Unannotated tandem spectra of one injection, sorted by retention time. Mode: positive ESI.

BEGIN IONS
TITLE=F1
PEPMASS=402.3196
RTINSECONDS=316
383.2984 100
130.0500 91
129.0705 58
384.2922 53
253.2297 46
175.0170 46
136.0940 44
200.9527 42
130.0696 41
147.0773 41
399.2689 40
155.0844 39
362.6700 38
223.0979 35
135.1159 34
383.1144 34
107.0824 33
161.1355 32
219.2088 32
372.1960 32
116.0681 32
236.0976 32
268.0734 32
278.6922 32
279.1044 32
132.0657 31
292.1206 31
304.2832 31
343.2432 30
366.1882 30
383.4651 29
257.1945 27
269.0682 26
355.1441 26
366.2568 26
267.1617 25
END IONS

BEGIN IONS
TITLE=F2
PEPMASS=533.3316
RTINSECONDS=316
293.1761 100
513.2828 100
531.2880 100
461.0695 96
263.1689 95
419.2054 89
201.0853 85
469.2467 85
395.1871 84
477.2305 82
490.2134 82
336.1160 80
227.1322 78
295.1388 78
467.2268 78
201.0543 76
327.2682 73
499.3508 69
333.2069 65
283.0852 64
167.0630 62
529.3600 62
297.1184 60
432.1895 60
390.2097 58
424.5196 58
531.3671 58
364.8793 56
390.3513 53
487.3225 51
435.1737 49
446.2499 49
253.0872 45
278.8152 45
409.2328 45
320.0604 40
END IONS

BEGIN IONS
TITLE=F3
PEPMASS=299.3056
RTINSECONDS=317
280.2646 100
281.2688 40
299.3064 39
282.2815 31
297.1128 17
257.2423 16
91.0509 15
281.1295 12
191.1909 12
280.0261 11
170.0422 10
117.0531 10
251.2603 10
227.0302 10
129.0545 10
270.1465 10
112.0761 9
121.1047 9
209.1575 9
152.1268 9
283.0617 9
181.1601 9
280.2273 9
265.7257 9
207.2133 8
283.2794 8
209.1805 8
280.1293 8
183.1317 8
227.1951 8
229.7703 8
250.2598 8
268.9342 8
213.8755 7
239.2302 7
96.0914 7
END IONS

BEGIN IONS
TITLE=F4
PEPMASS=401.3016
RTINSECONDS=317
130.0534 100
399.2867 71
150.1230 66
383.2834 66
145.1031 63
235.2084 60
365.2823 57
142.0198 55
399.2360 52
187.0362 49
343.1316 49
381.2385 49
381.3167 49
133.1061 48
244.8065 47
384.2722 46
287.1920 44
354.2746 44
171.0975 43
283.8793 43
367.2782 42
383.3520 41
112.0845 37
200.9498 37
148.0815 36
121.0368 35
312.9012 35
399.2083 34
277.2023 33
312.1553 33
366.2643 33
253.2043 32
298.1278 32
236.9699 31
384.2995 31
357.1234 27
END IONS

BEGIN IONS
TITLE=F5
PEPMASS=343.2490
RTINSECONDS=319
343.2508 100
227.2031 77
303.2390 71
305.2872 69
326.2211 69
323.2097 66
191.1785 65
113.0241 53
209.1956 53
233.1954 53
328.2120 53
334.2393 52
130.0513 51
277.2155 51
157.0985 49
341.1077 49
130.0719 47
319.1423 47
341.1775 46
93.0681 45
157.1184 45
225.1986 45
229.1221 45
240.2392 45
309.2014 45
97.0655 43
295.2037 43
228.1982 42
341.2348 42
241.2322 41
259.2381 41
275.2044 41
251.1972 40
162.0487 34
330.0318 34
236.9086 33
END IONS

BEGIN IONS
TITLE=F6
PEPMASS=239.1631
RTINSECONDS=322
239.1644 100
237.1569 27
226.8863 23
223.1187 22
203.1821 22
187.1478 19
155.1464 17
109.0999 16
120.9931 15
143.1177 15
199.1061 15
133.1038 13
221.1816 10
237.1078 10
97.1008 9
204.0397 5
123.0796 4
END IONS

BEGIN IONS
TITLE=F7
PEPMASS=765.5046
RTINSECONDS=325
351.2948 100
290.2375 75
437.1914 47
762.7919 35
744.0748 31
352.3043 29
438.2030 27
732.4421 27
762.4006 26
277.2155 25
175.0275 24
179.0927 24
353.3010 24
131.8576 24
489.7903 23
290.1813 23
580.8045 23
647.2866 23
293.1725 22
318.3038 22
437.1271 22
733.4246 22
765.5153 22
453.1674 22
199.1622 21
348.2279 21
359.1007 21
699.3972 21
762.9294 21
409.2528 21
514.3113 20
536.1265 20
685.3778 20
243.0937 19
347.0886 19
221.1401 19
END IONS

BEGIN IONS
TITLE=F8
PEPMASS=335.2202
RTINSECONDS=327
335.2181 100
333.2106 8
150.1082 8
111.0816 7
294.8001 6
276.1626 6
291.0226 6
107.0864 5
317.1754 5
333.1339 5
317.2108 5
221.1489 5
244.8935 5
213.7939 5
288.6879 4
299.1938 4
318.1154 4
229.0708 4
305.1792 4
319.2168 4
298.1104 4
331.9290 4
176.1958 4
207.1387 4
106.0694 4
185.0299 4
168.0831 3
333.4137 2
END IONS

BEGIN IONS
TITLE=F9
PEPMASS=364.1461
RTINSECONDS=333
359.1403 100
362.3232 96
341.1246 66
324.1143 56
321.1474 54
323.1039 53
342.1317 51
335.1823 49
265.0479 48
344.3352 48
346.1472 48
361.3481 48
241.2599 46
320.1919 45
341.1516 44
136.9194 43
225.1537 43
319.2560 43
362.2263 42
275.1911 41
253.2168 40
172.9460 39
339.1584 38
269.1071 37
251.1403 35
291.1890 34
305.1064 34
307.1016 33
343.1175 32
149.1247 31
147.9362 29
261.1803 29
345.2443 27
344.2982 26
364.1494 23
325.1255 22
END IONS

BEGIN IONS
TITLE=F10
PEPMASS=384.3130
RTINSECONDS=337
384.3090 100
343.1343 30
382.2704 30
342.0676 23
85.0407 21
198.1158 20
325.2403 17
269.1365 16
358.2109 16
359.1306 15
199.1733 15
327.1022 15
341.1316 15
177.0925 15
283.1653 15
364.1341 15
171.1339 14
209.2523 14
217.8052 14
365.2516 14
235.2022 14
229.1732 13
367.1978 13
369.2765 13
262.9620 13
273.9872 13
187.1640 13
312.0988 13
279.1573 12
105.0674 12
136.9194 11
305.1097 11
346.1324 11
154.8093 10
322.2644 10
359.1759 10
END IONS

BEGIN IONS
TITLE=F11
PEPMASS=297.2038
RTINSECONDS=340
282.2776 100
261.2224 26
255.1367 24
117.1060 23
259.2446 22
226.9463 22
264.2678 21
297.2045 19
211.2062 18
281.2498 18
109.1020 17
229.1100 17
235.2543 16
257.2518 15
295.1859 15
265.2523 14
257.2607 14
295.2209 14
288.6950 10
277.2189 8
203.9573 3
END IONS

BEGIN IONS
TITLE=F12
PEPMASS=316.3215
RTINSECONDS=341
316.3211 100
207.1646 12
209.1286 11
223.0741 11
295.2310 11
280.2892 11
297.3002 11
292.9681 10
189.1598 10
242.1202 10
266.2937 10
222.1179 9
251.2098 9
271.1657 9
246.2379 9
296.2960 9
264.2256 8
281.2230 8
260.7849 8
301.2114 8
307.9359 8
257.0987 8
105.0290 8
314.3118 7
149.0640 7
182.0855 7
267.2755 7
297.0737 7
175.1644 6
209.1545 6
301.2390 5
300.2863 5
310.7362 5
END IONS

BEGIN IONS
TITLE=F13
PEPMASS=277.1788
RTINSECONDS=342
217.0834 100
275.1582 100
121.1003 87
193.1442 84
165.1442 82
165.1647 69
123.1149 65
277.1800 65
259.2028 60
275.1945 60
257.2199 56
230.9272 53
237.9329 51
275.3068 49
241.1117 44
128.1654 36
END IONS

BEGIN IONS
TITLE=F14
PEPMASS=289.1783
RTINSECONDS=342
289.1776 100
264.7885 27
270.2607 20
221.9456 20
195.1768 18
287.1975 17
135.1204 16
287.1545 16
130.9881 16
109.0686 15
269.2147 15
287.1073 14
205.0984 13
210.0591 12
231.2174 12
212.8490 11
END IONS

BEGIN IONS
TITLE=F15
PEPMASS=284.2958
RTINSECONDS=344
284.2933 100
147.1154 15
209.1974 15
190.0886 14
254.2723 14
269.2038 13
268.2521 13
282.2917 12
223.0827 12
243.2268 12
163.1093 11
251.1968 11
266.2804 10
282.1412 10
236.2440 9
281.2560 8
205.1839 6
172.8355 2
END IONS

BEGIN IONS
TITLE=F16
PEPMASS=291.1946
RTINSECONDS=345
291.1942 100
289.1668 22
289.1294 17
272.2867 16
200.2027 13
139.9495 13
235.1289 13
240.0959 12
98.0976 11
122.8345 11
258.1367 11
289.1954 11
181.0904 10
235.0526 10
239.1377 10
253.1851 10
107.0844 10
271.2806 10
275.2175 10
229.2034 10
251.1560 9
275.1580 9
171.1625 9
221.1637 9
257.1113 9
229.0798 8
194.1384 8
233.1524 7
142.0814 6
78.0597 5
236.9115 4
257.2071 3
END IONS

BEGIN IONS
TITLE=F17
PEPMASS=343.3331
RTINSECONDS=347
343.3300 100
282.2777 64
283.2838 36
309.2365 18
136.8380 17
265.1550 16
327.3221 14
255.2302 13
222.2633 13
305.1862 12
141.0277 12
217.0893 11
296.3058 11
311.2592 11
341.2473 10
133.0647 10
161.0975 10
165.1289 10
137.1361 9
287.1617 9
307.2203 9
317.1827 9
279.1375 9
240.2287 9
283.2053 8
341.2792 8
295.1524 8
329.0672 8
324.2650 8
326.1996 8
179.1246 7
296.0387 6
310.2067 6
206.0089 5
338.2795 5
END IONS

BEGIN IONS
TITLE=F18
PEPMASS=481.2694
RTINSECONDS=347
481.2679 100
281.1996 74
156.0849 52
225.1030 41
337.2627 39
335.0950 38
176.0850 37
311.2737 37
437.2354 37
478.3310 36
315.1867 36
176.0639 33
385.1974 32
311.2487 31
453.8074 30
479.2804 30
308.2852 30
477.8741 29
170.0419 27
215.0473 25
479.2499 23
367.2325 21
449.2821 21
478.2831 20
414.8442 20
456.7461 20
447.4110 19
270.2905 14
319.0002 11
317.6685 10
386.3115 6
END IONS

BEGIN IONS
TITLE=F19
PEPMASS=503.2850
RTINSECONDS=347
503.2822 100
252.0907 96
474.4604 96
153.1276 90
476.3264 87
470.2819 82
315.3069 76
191.0506 75
209.1891 75
155.1017 73
366.2263 73
501.2820 73
386.1824 70
437.2395 69
488.3027 69
158.9625 67
176.1457 67
367.2553 67
186.0766 66
351.1383 66
274.1456 63
465.1168 60
307.2308 55
435.2359 55
484.3087 55
150.1035 54
227.2012 54
481.2737 52
163.8424 51
387.2196 51
487.3927 51
486.2641 49
169.0108 48
438.2848 48
497.8752 43
361.2424 42
END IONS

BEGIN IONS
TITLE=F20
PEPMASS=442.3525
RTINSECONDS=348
442.3549 100
440.2636 15
275.1021 9
439.7641 8
144.1064 8
439.2681 8
263.1043 7
169.0264 7
171.1184 7
188.2221 6
269.1236 6
291.1994 6
380.2292 6
381.1418 6
440.2161 6
398.2196 6
357.1497 6
440.8176 6
440.1534 6
425.2637 5
205.1129 5
231.0907 5
314.9359 5
358.1472 5
377.1927 5
385.2365 5
440.2954 5
87.0922 5
215.0735 5
182.9944 4
440.0658 4
373.2257 4
199.2100 3
170.9492 3
382.9780 3
355.9058 2
END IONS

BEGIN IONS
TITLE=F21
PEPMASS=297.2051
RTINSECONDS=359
297.2040 100
295.2261 28
182.9459 12
153.0931 11
239.0979 10
133.1015 9
257.2503 9
283.2492 9
121.1003 8
132.0587 8
141.0703 8
252.0654 8
277.2089 8
279.2423 8
167.8021 8
219.2117 8
256.2431 8
123.1149 7
235.1718 7
275.0988 7
243.2116 7
144.1171 6
205.1528 6
275.2737 6
204.8080 6
223.1603 6
135.1182 5
END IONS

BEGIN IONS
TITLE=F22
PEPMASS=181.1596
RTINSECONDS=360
163.1495 100
181.1615 97
124.0752 37
139.0000 34
121.0981 24
172.9457 20
END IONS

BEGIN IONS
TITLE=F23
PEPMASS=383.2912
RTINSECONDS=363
383.2883 100
366.2722 86
130.0511 72
381.2097 53
81.9386 51
126.0161 48
237.2274 47
299.2152 47
254.2445 45
147.0687 44
148.0770 44
340.1606 44
238.2180 41
239.2152 41
129.0707 39
381.1191 39
158.0757 37
199.0362 36
365.2656 35
341.1377 34
381.2545 34
130.0721 33
253.1414 33
219.2091 32
317.1691 32
170.9963 27
177.1565 27
273.1879 27
380.3230 25
381.6788 17
312.2156 14
END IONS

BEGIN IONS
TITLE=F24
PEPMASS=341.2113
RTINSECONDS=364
341.2088 100
142.9333 33
201.1279 23
339.1756 22
327.2545 18
167.1764 18
231.1394 17
323.1912 17
321.2441 17
301.0081 16
311.1193 16
106.0532 16
339.2398 14
285.2664 14
197.1202 13
265.7196 13
278.3040 12
204.8710 12
281.2593 12
317.1301 12
297.9737 9
322.3044 9
190.1688 7
336.2917 6
338.2471 3
218.8586 2
286.1849 2
END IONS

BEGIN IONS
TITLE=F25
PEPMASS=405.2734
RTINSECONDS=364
403.2426 100
340.1863 71
182.9785 60
295.2322 58
385.1981 58
225.7578 56
237.1511 55
339.1409 55
403.2882 55
278.1679 53
297.2561 53
317.1974 53
272.1166 52
318.1943 51
293.2105 48
192.1418 47
386.2652 45
337.2376 44
402.2976 44
338.2801 42
352.1578 40
154.1837 39
339.1960 38
319.2211 32
325.7545 32
243.2430 27
368.2827 27
287.2330 23
401.3560 23
END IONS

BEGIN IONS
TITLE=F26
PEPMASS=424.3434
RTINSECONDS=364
424.3414 100
355.2383 31
290.6872 24
339.1812 19
332.2816 19
215.2461 18
219.1413 18
422.3664 18
357.1224 17
313.2116 17
279.2245 17
324.3157 16
375.1705 16
287.1487 15
330.1807 15
357.1541 15
183.0513 14
355.1514 14
292.9039 13
389.6797 13
316.1597 13
421.3358 11
288.9084 11
381.2784 11
322.2973 11
358.2080 11
381.2512 11
347.2449 9
END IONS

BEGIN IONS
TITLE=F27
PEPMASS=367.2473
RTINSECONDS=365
367.2443 100
365.2259 34
365.1377 17
109.0750 12
130.0537 11
344.2209 11
145.1104 11
102.0034 11
193.1304 10
243.1340 10
365.1720 10
109.0978 10
159.1131 9
233.2347 9
153.0192 9
301.1493 9
327.2016 9
247.2321 8
147.1144 8
310.3084 8
346.2289 8
267.1161 8
282.2921 8
251.1278 7
351.2577 7
191.1826 7
257.3126 7
277.2056 7
338.0014 7
349.2645 7
365.3144 7
223.8983 7
307.1820 7
327.0053 7
217.2007 7
94.0692 6
END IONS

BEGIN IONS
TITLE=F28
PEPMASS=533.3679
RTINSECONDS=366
533.3640 100
531.3601 10
531.3717 9
530.3545 7
498.8644 6
399.1737 6
235.0615 6
287.1914 6
514.6218 6
531.3098 6
232.7663 5
321.6961 5
398.1552 5
263.1683 5
362.4418 5
476.3429 5
331.1711 5
365.1370 5
522.7126 5
254.2091 5
284.1672 5
396.3701 5
477.1512 5
162.0434 4
245.1362 4
319.2128 4
371.1822 4
363.2758 4
271.1512 4
383.1447 4
364.3806 4
433.2981 4
516.3842 4
530.6372 4
489.1289 4
END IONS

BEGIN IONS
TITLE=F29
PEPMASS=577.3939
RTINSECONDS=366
577.3917 100
565.6506 13
267.2197 13
555.0033 13
472.3160 12
441.7072 12
558.3094 12
572.0018 12
378.2208 11
551.0764 11
510.6158 10
310.0309 10
313.2069 10
399.1686 10
575.3035 10
229.1217 10
335.1818 10
181.1169 9
190.0145 9
281.2458 9
351.1824 9
549.8343 9
91.0818 9
275.1282 9
319.2271 9
331.2110 9
365.1332 9
528.6402 9
553.9629 9
108.0814 9
253.2164 9
293.1958 9
308.2392 9
462.1674 9
575.8257 9
167.1012 8
END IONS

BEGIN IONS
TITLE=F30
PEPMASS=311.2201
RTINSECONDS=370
309.1631 100
252.2109 86
309.2121 82
292.3043 80
235.1963 79
107.0433 75
251.1878 75
243.9416 71
309.1246 70
131.0863 66
309.2451 64
133.1015 63
249.1417 61
293.2851 61
159.1081 59
202.0065 59
148.1252 55
221.1817 52
183.2288 50
241.7550 48
233.0828 46
289.1720 45
266.2744 36
243.9074 23
END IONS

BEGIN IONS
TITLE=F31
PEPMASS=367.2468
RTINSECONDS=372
367.2467 100
365.2340 13
365.1373 5
147.1159 4
347.9348 4
351.3030 3
349.2812 3
352.2935 3
274.7888 3
302.1727 3
134.1069 3
163.1478 3
255.1909 3
284.9570 3
259.2421 3
291.2539 3
364.7464 3
275.2013 3
353.2714 3
180.0743 3
193.9640 3
199.9440 3
257.2266 3
320.7695 3
135.1195 3
130.0447 3
130.0856 2
155.1018 2
265.2540 2
335.2228 2
205.1530 2
215.1700 2
199.1483 2
247.2448 2
END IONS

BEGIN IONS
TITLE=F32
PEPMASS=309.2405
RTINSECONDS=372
309.2435 100
307.2080 55
221.0663 41
146.9745 40
143.0892 38
207.0932 37
115.0540 34
130.0606 34
182.1797 33
268.7484 31
189.1682 30
291.2267 30
250.2470 28
293.2716 27
139.0306 25
220.0672 24
264.2194 24
162.8886 22
204.9335 22
261.9274 22
289.2161 22
249.1198 13
216.9604 4
END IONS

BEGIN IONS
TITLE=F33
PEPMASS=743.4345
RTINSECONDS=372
399.1806 100
443.2025 75
444.2114 40
400.1844 27
142.9348 26
445.2005 25
740.4976 20
677.4036 20
539.3068 17
319.2208 17
695.4242 17
710.9564 17
402.1716 17
373.2029 16
531.2532 16
555.8914 16
741.7493 16
225.2406 16
139.1151 14
471.2581 14
710.8821 14
325.1797 13
732.0942 13
603.8608 13
699.3393 13
349.2019 12
535.3576 12
477.2981 12
261.1324 12
337.2300 12
357.8574 12
708.4008 12
144.9355 11
227.2043 11
309.1772 11
329.1830 11
END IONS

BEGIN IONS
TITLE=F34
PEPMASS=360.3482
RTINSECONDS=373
360.3463 100
342.3349 52
278.1411 39
183.0995 33
327.2587 31
251.2321 30
342.3854 28
318.1933 26
358.2269 26
110.1356 24
254.2602 24
161.1381 23
299.1633 23
249.2612 21
297.1740 21
342.3000 20
358.3284 20
343.2765 20
276.2490 19
325.2372 19
343.3373 19
245.1556 18
358.2755 18
136.9405 17
299.1909 15
317.2101 10
END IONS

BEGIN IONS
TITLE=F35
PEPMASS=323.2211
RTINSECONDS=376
323.2195 100
321.2410 10
275.3002 4
228.1471 3
190.1246 3
105.0695 3
235.1382 3
169.0393 3
207.1789 3
320.2419 3
84.9344 3
255.1748 3
285.2760 3
279.2406 3
292.2055 2
305.2560 2
320.7087 2
266.1768 2
300.7763 2
252.9130 2
285.2290 2
219.0879 2
259.2477 2
315.8761 2
319.8360 2
319.8859 2
321.2971 2
81.9582 1
END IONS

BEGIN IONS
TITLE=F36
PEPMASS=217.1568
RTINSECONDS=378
217.1549 100
165.0266 22
117.0435 21
149.1272 19
173.0529 18
175.0775 3
END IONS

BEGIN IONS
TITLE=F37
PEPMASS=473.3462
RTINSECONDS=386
473.3442 100
227.2027 10
432.3298 7
203.1138 7
407.1468 7
406.3306 6
428.4362 6
355.2488 6
397.2746 6
218.1902 6
133.0991 6
170.1122 6
273.1807 6
400.1121 6
468.5265 5
185.1301 5
195.8922 5
271.0926 5
271.6959 5
333.2284 5
394.1982 5
209.0278 5
283.2189 5
319.2737 5
351.1903 5
395.1788 5
462.3007 5
139.0281 5
462.3777 5
315.8228 5
406.3708 5
454.3457 5
430.3746 5
159.1205 4
471.2618 4
471.3828 4
END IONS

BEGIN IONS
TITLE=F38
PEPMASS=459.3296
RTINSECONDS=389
459.3287 100
128.8468 13
208.1369 12
456.9291 11
199.1567 11
456.1508 10
457.2589 10
158.0504 9
109.0272 9
275.1120 9
456.3464 8
457.3802 8
286.2484 8
273.1842 8
349.2389 7
457.2993 7
202.1507 7
369.2414 7
280.1161 6
324.1503 6
428.0947 6
390.0918 5
412.1529 5
165.9274 5
221.1935 5
456.8312 5
431.4409 5
409.3817 5
370.3552 5
371.2251 4
END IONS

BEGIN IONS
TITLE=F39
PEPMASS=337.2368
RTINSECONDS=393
337.2322 100
117.0542 31
335.2195 21
255.1967 17
295.1794 15
335.2877 14
121.0367 14
184.9838 14
282.7332 13
233.2374 12
121.1002 11
255.1681 11
260.8907 10
335.2457 10
181.0849 10
334.2462 9
317.2425 9
318.2820 9
335.1711 9
286.1671 8
241.1732 7
257.1653 6
211.8137 2
END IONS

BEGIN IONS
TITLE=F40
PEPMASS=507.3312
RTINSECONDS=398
507.3275 100
468.3006 19
421.2246 11
243.1192 5
139.0762 4
475.2331 4
171.0687 4
233.1250 4
505.8288 4
429.3222 4
143.1128 3
504.9585 3
313.7711 3
375.1849 3
349.1864 3
112.0507 3
475.7368 3
505.6184 3
279.1771 3
469.3193 3
505.2247 3
209.9149 3
225.1595 3
454.7698 3
468.8002 3
505.2828 3
505.3518 3
505.7169 3
290.1946 3
326.2208 3
435.2271 3
177.1269 3
311.2027 3
422.2250 3
463.2510 3
END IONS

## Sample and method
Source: Homo sapiens
Acquired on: maXis
Preparation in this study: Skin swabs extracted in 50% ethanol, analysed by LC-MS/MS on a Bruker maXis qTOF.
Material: facial skin swab
Time: day 5
Project: 3D molecular analysis of skin surface Time Course -man-Face. MS/MS Data
